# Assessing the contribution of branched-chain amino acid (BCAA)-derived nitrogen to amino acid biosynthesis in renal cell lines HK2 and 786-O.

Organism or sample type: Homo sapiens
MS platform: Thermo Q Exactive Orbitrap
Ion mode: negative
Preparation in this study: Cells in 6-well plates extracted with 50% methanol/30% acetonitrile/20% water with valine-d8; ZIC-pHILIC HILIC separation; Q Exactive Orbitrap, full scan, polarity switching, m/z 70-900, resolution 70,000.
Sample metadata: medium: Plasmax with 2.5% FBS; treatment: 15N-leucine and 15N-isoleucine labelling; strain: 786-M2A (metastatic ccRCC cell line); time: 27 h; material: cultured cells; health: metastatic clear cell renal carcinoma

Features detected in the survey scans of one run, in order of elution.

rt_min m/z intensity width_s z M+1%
6.06 172.829 2.7e5 40 - -
6.06 154.036 2.5e5 38 - -
6.06 114.936 1.2e5 36 - -
6.06 172.842 9.9e4 20 - -
6.06 147.029 7.3e4 32 - -
6.08 121.029 6.9e5 34 - -
6.08 258.056 1.5e5 35 - -
6.08 215.056 7.5e4 30 - -
6.08 132.862 5.6e4 26 - -
6.10 94.925 9.8e5 15 - -
6.10 270.898 2.7e5 45 - -
6.10 255.034 2.5e5 16 - -
6.10 140.071 9.4e4 49 - -
6.10 411.089 7.7e4 22 - -
6.10 254.038 6.8e4 15 - -
6.12 125.900 1.2e5 5 - -
6.12 153.868 8.8e4 32 - -
6.14 268.901 5.6e5 44 - -
6.14 333.011 1.2e5 19 - -
6.14 118.951 1.1e5 48 - -
6.14 155.865 6.7e4 27 - -
6.16 256.059 3.9e5 36 - -
6.16 115.059 3.4e5 8 - -
6.16 132.954 2.6e5 13 - -
6.18 116.071 7.3e5 11 - -
6.18 76.959 7.7e4 38 - -
6.18 208.944 7.5e4 8 - -
6.20 130.957 7.0e5 35 - -
6.20 125.900 9.3e4 9 - -
6.20 114.051 6.9e4 9 - -
6.20 201.076 6.3e4 27 - -
6.20 114.059 5.5e4 14 - -
6.22 115.059 5.6e5 16 - -
6.22 261.054 5.5e4 21 - -
6.24 215.092 5.5e4 28 - -
6.27 417.179 1.6e5 35 - -
6.27 330.155 8.9e4 26 - -
6.27 125.900 7.8e4 12 - -
6.27 316.139 6.6e4 29 - -
6.27 341.870 5.3e4 25 - -
6.29 115.053 8.9e5 22 1 6
6.29 132.954 3.5e5 20 - -
6.29 93.019 9.2e4 11 - -
6.29 244.118 7.0e4 22 - -
6.29 126.905 5.9e4 11 - -
6.31 152.871 3.4e5 29 - -
6.31 212.023 1.7e5 31 - -
6.31 189.076 1.0e5 43 - -
6.31 134.896 1.0e5 5 - -
6.31 112.017 8.9e4 6 - -
6.31 161.045 7.9e4 36 - -
6.31 347.137 5.9e4 12 - -
6.31 131.956 5.8e4 16 - -
6.33 132.900 2.0e5 40 - -
6.33 162.839 1.0e5 30 - -
6.33 146.045 8.8e4 25 - -
6.33 419.176 5.4e4 28 - -
6.35 266.803 4.1e5 41 - -
6.35 160.841 1.1e5 40 - -
6.35 223.108 7.3e4 28 - -
6.35 156.865 5.4e4 25 - -
6.37 330.753 1.4e5 34 - -
6.37 177.033 1.2e5 28 - -
6.37 96.960 9.5e4 16 - -
6.37 397.197 6.6e4 10 - -
6.39 154.869 2.3e5 31 - -
6.39 324.762 1.4e5 33 - -
6.39 112.017 1.4e5 6 - -
6.39 307.166 6.7e4 18 - -
6.39 479.887 5.3e4 10 - -
6.41 143.107 9.7e5 16 - -
6.41 99.926 2.0e5 79 - -
6.41 386.715 1.8e5 31 - -
6.41 328.168 1.7e5 39 - -
6.41 204.087 1.2e5 26 - -
6.41 382.720 9.0e4 31 - -
6.41 260.128 8.7e4 41 - -
6.41 156.066 8.3e4 48 - -
6.43 293.175 6.6e5 38 1 20
6.43 329.152 4.8e5 31 - -
6.43 141.923 2.3e5 100 - -
6.43 384.717 1.7e5 35 - -
6.43 331.149 1.6e5 31 1 28
6.43 76.970 1.6e5 6 - -
6.43 242.103 1.3e5 33 - -
6.43 233.102 9.7e4 31 - -
6.43 189.096 7.3e4 26 - -
6.43 421.929 5.6e4 14 - -
6.45 558.593 9.7e4 24 - -
6.45 226.108 8.7e4 30 - -
6.45 208.902 7.8e4 14 - -
6.45 224.069 5.4e4 15 - -
6.45 187.061 5.2e4 27 - -
6.47 275.098 3.8e5 26 1 16
6.47 112.017 2.2e5 8 - -
6.47 316.980 9.3e4 25 - -
6.49 326.759 2.9e5 35 - -
6.49 93.019 9.6e4 23 - -
6.49 618.548 6.1e4 18 - -
6.49 330.165 6.0e4 24 - -
6.49 620.545 6.0e4 13 - -
6.52 111.020 8.0e5 15 - -
6.52 251.018 1.8e5 11 - -
6.52 502.631 1.7e5 26 - -
6.52 289.051 1.2e5 10 - -
6.52 269.900 1.2e5 39 - -
6.52 367.885 6.6e4 18 - -
6.52 622.542 6.2e4 15 - -
6.52 125.900 6.1e4 16 - -
6.54 287.911 9.5e5 20 1 10
6.54 188.092 7.3e5 28 - -
6.54 215.041 6.8e5 11 1 7
6.54 328.756 2.7e5 33 - -
6.54 173.957 2.4e5 19 - -
6.54 444.673 1.8e5 33 - -
6.54 150.032 1.7e5 13 - -
6.54 442.676 1.4e5 33 - -
6.54 500.635 1.3e5 14 - -
6.54 136.033 1.1e5 38 - -
6.54 483.881 8.0e4 14 - -
6.54 132.885 6.5e4 6 - -
6.54 253.015 6.5e4 9 - -
6.54 152.029 6.4e4 8 - -
6.54 354.908 5.2e4 15 - -
6.56 169.098 6.4e5 15 1 10
6.56 270.797 5.2e5 40 - -
6.56 154.947 4.6e5 24 - -
6.56 128.892 4.5e5 5 - -
6.56 140.010 3.5e5 11 - -
6.56 335.901 3.2e5 27 - -
6.56 183.015 3.0e5 13 - -
6.56 440.871 3.0e5 19 1 37
6.56 236.927 2.1e5 43 - -
6.56 504.629 1.6e5 20 - -
6.56 96.977 1.5e5 28 - -
6.56 560.590 1.5e5 28 - -
6.56 205.074 1.5e5 11 - -
6.56 388.712 1.4e5 26 - -
6.56 562.587 1.2e5 28 - -
6.56 446.670 1.2e5 28 - -
6.56 484.878 1.2e5 13 - -
6.56 207.978 1.1e5 10 - -
6.56 138.875 1.1e5 11 - -
6.56 235.930 1.0e5 43 - -
6.56 318.060 9.9e4 10 - -
6.56 448.667 8.5e4 4 - -
6.56 358.911 8.4e4 30 - -
6.56 208.964 8.1e4 16 - -
6.56 433.895 7.8e4 33 - -
6.56 564.583 7.6e4 28 - -
6.56 164.839 7.6e4 11 - -
6.56 162.842 7.4e4 15 - -
6.56 282.084 7.3e4 13 - -
6.56 506.625 7.0e4 18 - -
6.56 155.946 6.1e4 14 - -
6.56 457.885 5.5e4 11 - -
6.58 96.922 1.0e6 10 - -
6.58 111.020 7.7e5 14 - -
6.58 268.800 7.2e5 40 - -
6.58 364.888 6.3e5 19 1 23
6.58 233.923 3.9e5 28 - -
6.58 152.883 3.9e5 37 - -
6.58 150.886 3.8e5 32 - -
6.58 390.885 3.8e5 23 1 32
6.58 380.905 3.3e5 24 1 26
6.58 414.875 3.3e5 15 1 30
6.58 396.864 2.5e5 19 - -
6.58 290.905 2.5e5 25 - -
6.58 310.901 2.4e5 34 1 22
6.58 234.921 2.4e5 30 - -
6.58 315.904 2.1e5 39 - -
6.58 272.794 2.0e5 39 - -
6.58 439.875 1.7e5 19 - -
6.58 96.960 1.3e5 13 - -
6.58 474.841 1.3e5 11 - -
6.58 212.839 1.1e5 33 - -
6.58 458.882 1.0e5 15 - -
6.58 208.904 9.2e4 5 - -
6.58 136.877 9.1e4 14 - -
6.58 562.856 8.2e4 10 - -
6.58 413.878 7.1e4 14 - -
6.58 163.024 6.6e4 29 - -
6.60 132.886 2.6e5 10 - -
6.60 210.842 2.3e5 36 - -
6.60 174.946 1.9e5 28 - -
6.60 379.908 1.7e5 18 - -
6.60 174.954 1.6e5 20 - -
6.60 391.025 1.6e5 11 - -
6.60 518.848 1.5e5 13 1 38
6.60 469.002 1.2e5 9 - -
6.60 389.888 1.2e5 15 - -
6.60 262.783 9.2e4 19 - -
6.60 517.851 7.9e4 10 - -
6.60 370.868 7.8e4 16 - -
6.60 395.868 7.1e4 16 - -
6.60 440.679 7.0e4 20 - -
6.60 306.076 6.7e4 18 - -
6.60 284.774 6.7e4 40 - -
6.60 361.974 5.9e4 13 - -
6.60 135.945 5.8e4 16 - -
6.62 128.892 5.4e5 10 1 13
6.62 234.930 4.3e5 46 - -
6.62 132.946 2.2e5 16 - -
6.62 233.934 1.5e5 33 - -
6.62 178.054 1.0e5 66 - -
6.62 134.943 9.4e4 16 - -
6.62 436.889 8.4e4 25 - -
6.62 304.015 7.5e4 48 - -
6.62 260.786 6.0e4 11 - -
6.62 622.822 5.5e4 9 - -
6.64 144.869 4.7e5 36 - -
6.64 146.866 4.4e5 39 - -
6.64 356.915 1.9e5 37 - -
6.64 196.064 1.7e5 48 - -
6.64 242.960 6.3e4 33 - -
6.66 254.938 4.6e5 43 - -
6.66 292.891 1.4e5 44 - -
6.66 154.880 1.3e5 39 - -
6.66 357.915 8.7e4 14 - -
6.66 355.918 8.4e4 34 - -
6.66 510.874 8.2e4 14 - -
6.66 264.780 6.7e4 13 - -
6.66 92.925 5.3e4 43 - -
6.69 246.056 9.2e5 62 1 9
6.69 311.911 7.2e5 47 - -
6.69 251.944 3.1e5 42 - -
6.69 239.003 1.9e5 34 - -
6.69 200.951 1.1e5 43 - -
6.69 397.864 6.0e4 20 - -
6.71 148.863 1.5e5 39 - -
6.71 260.917 1.0e5 36 - -
6.71 435.891 7.6e4 30 - -
6.71 363.971 5.5e4 13 - -
6.73 329.922 8.0e5 43 - -
6.73 276.931 7.3e5 42 - -
6.75 275.934 1.9e5 42 - -
6.75 259.920 1.8e5 39 - -
6.75 406.901 1.7e5 41 - -
6.75 316.901 1.1e5 42 - -
6.75 302.927 9.9e4 37 - -
6.75 301.931 6.8e4 32 - -
6.75 204.825 6.1e4 22 - -
6.77 331.918 7.5e5 43 - -
6.77 277.930 1.6e5 37 - -
6.77 434.892 1.4e5 37 - -
6.79 128.900 9.9e4 41 - -
6.81 96.978 1.0e5 22 - -
6.81 278.928 8.7e4 36 - -
6.83 89.024 3.6e5 50 - -
6.85 117.019 2.8e5 18 - -
6.85 132.886 1.5e5 13 - -
6.85 318.009 1.2e5 24 - -
6.85 96.966 1.2e5 19 - -
6.85 278.937 7.4e4 37 - -
6.88 283.029 8.4e5 34 1 7
6.88 197.957 4.1e5 43 - -
6.88 257.924 2.7e5 38 - -
6.88 282.033 2.2e5 25 - -
6.88 245.043 2.1e5 38 - -
6.88 346.890 1.7e5 39 - -
6.88 96.960 1.2e5 6 - -
6.88 216.964 9.3e4 37 - -
6.88 247.040 8.8e4 17 - -
6.90 319.006 4.2e5 34 1 16
6.90 348.887 7.5e4 34 - -
6.92 216.035 4.3e5 38 1 11
6.92 98.970 5.3e4 14 - -
6.96 93.034 9.8e5 14 - -
6.96 132.886 1.4e5 15 - -
6.96 76.970 9.5e4 14 - -
6.96 284.267 6.2e4 14 - -
6.98 253.941 2.2e5 42 - -
7.00 248.053 3.3e5 63 - -
7.00 199.953 2.0e5 42 - -
7.00 255.938 5.6e4 37 - -
7.02 126.903 1.4e5 36 - -
7.02 110.899 9.2e4 42 - -
7.07 142.972 1.9e5 25 - -
7.07 195.975 1.7e5 27 - -
7.07 145.050 1.2e5 30 - -
7.07 150.889 1.2e5 35 - -
7.07 87.972 1.1e5 16 - -
7.07 301.982 8.2e4 8 - -
7.07 137.024 6.6e4 23 - -
7.07 248.979 6.3e4 13 - -
7.07 118.899 5.8e4 38 - -
7.07 123.949 5.5e4 8 - -
7.09 140.975 2.3e5 22 - -
7.09 193.978 1.4e5 14 - -
7.09 108.902 1.1e5 46 - -
7.09 197.973 8.3e4 18 - -
7.09 303.979 7.3e4 13 - -
7.09 125.946 6.5e4 15 - -
7.11 96.960 1.4e5 14 - -
7.11 96.967 1.0e5 14 - -
7.11 89.969 7.8e4 14 - -
7.11 144.969 7.0e4 16 - -
7.11 144.991 5.8e4 25 - -
7.11 96.974 5.3e4 14 - -
7.13 112.985 3.4e5 42 - -
7.13 183.082 3.3e5 22 1 15
7.13 128.892 2.9e5 10 - -
7.13 87.008 2.7e5 56 - -
7.13 116.035 2.4e5 32 - -
7.13 142.050 1.3e5 33 - -
7.13 112.999 8.0e4 16 - -
7.13 112.014 6.5e4 19 - -
7.13 286.879 5.6e4 24 - -
7.15 117.019 7.9e5 19 1 6
7.15 97.973 2.4e5 62 - -
7.15 96.973 1.4e5 15 - -
7.15 395.152 7.1e4 9 - -
7.17 96.922 9.3e5 24 - -
7.17 216.043 4.2e5 9 - -
7.17 89.024 3.6e5 28 - -
7.17 232.051 3.3e5 13 - -
7.17 88.004 3.1e5 21 - -
7.17 254.033 3.0e5 14 - -
7.17 234.048 2.3e5 11 - -
7.17 131.035 1.9e5 27 - -
7.17 98.974 1.9e5 66 - -
7.17 218.040 1.7e5 10 - -
7.17 487.013 1.6e5 5 - -
7.17 371.947 1.6e5 14 - -
7.17 287.098 1.4e5 10 - -
7.17 76.970 1.0e5 9 - -
7.17 373.944 1.0e5 11 - -
7.17 204.040 9.0e4 14 - -
7.17 376.117 7.5e4 14 - -
7.17 168.077 7.2e4 4 - -
7.17 217.036 5.9e4 42 - -
7.17 431.902 5.3e4 16 - -
7.19 364.888 5.9e5 9 1 25
7.19 469.002 5.5e5 7 1 48
7.19 392.021 3.4e5 5 1 24
7.19 390.029 3.4e5 6 - -
7.19 269.058 3.3e5 5 - -
7.19 361.006 2.4e5 43 - -
7.19 256.030 2.3e5 11 - -
7.19 193.013 2.2e5 6 - -
7.19 313.048 2.0e5 6 - -
7.19 393.156 1.5e5 8 - -
7.19 346.878 1.4e5 9 - -
7.19 468.006 1.4e5 6 - -
7.19 183.015 1.1e5 7 - -
7.19 114.031 1.1e5 6 - -
7.19 108.937 9.9e4 9 - -
7.19 102.019 9.7e4 23 - -
7.19 347.007 9.3e4 13 - -
7.19 195.010 9.2e4 5 - -
7.19 139.984 8.8e4 5 - -
7.19 347.035 8.6e4 5 - -
7.19 240.022 8.4e4 5 - -
7.19 105.019 8.1e4 20 - -
7.19 156.043 8.1e4 20 - -
7.19 365.046 8.0e4 9 - -
7.19 268.062 7.4e4 5 - -
7.19 487.863 6.5e4 7 - -
7.19 360.010 6.5e4 16 - -
7.19 164.839 5.8e4 13 - -
7.21 244.058 6.3e5 10 - -
7.21 212.928 5.3e5 10 - -
7.21 268.901 5.1e5 28 - -
7.21 290.905 2.5e5 6 - -
7.21 345.010 2.4e5 14 - -
7.21 179.055 2.1e5 41 - -
7.21 369.950 1.2e5 10 - -
7.21 429.905 1.2e5 11 - -
7.21 377.148 8.9e4 7 - -
7.21 331.149 8.7e4 15 - -
7.21 183.102 6.8e4 6 - -
7.23 130.957 6.7e5 5 - -
7.23 238.127 3.3e5 14 - -
7.23 115.040 2.8e5 78 - -
7.23 575.110 2.5e5 6 1 53
7.23 130.051 2.2e5 43 - -
7.23 270.898 2.1e5 31 - -
7.23 238.025 1.5e5 19 - -
7.23 118.951 1.3e5 30 - -
7.23 242.103 1.2e5 13 - -
7.23 328.168 8.6e4 15 - -
7.23 346.007 7.7e4 9 - -
7.23 93.018 7.1e4 19 - -
7.23 399.130 5.9e4 11 - -
7.25 121.029 6.6e5 43 - -
7.25 273.100 5.6e5 13 1 21
7.25 84.009 3.8e5 158 - -
7.25 329.152 3.0e5 11 - -
7.25 162.040 2.5e5 7 - -
7.25 287.073 2.2e5 9 - -
7.25 287.004 1.7e5 11 - -
7.25 137.891 1.5e5 19 - -
7.25 287.106 1.4e5 9 - -
7.25 96.979 1.3e5 20 - -
7.25 117.055 1.0e5 198 - -
7.25 163.024 9.8e4 13 - -
7.25 287.082 8.2e4 5 - -
7.25 286.993 7.3e4 11 - -
7.25 76.959 6.7e4 14 - -
7.25 475.093 6.4e4 11 - -
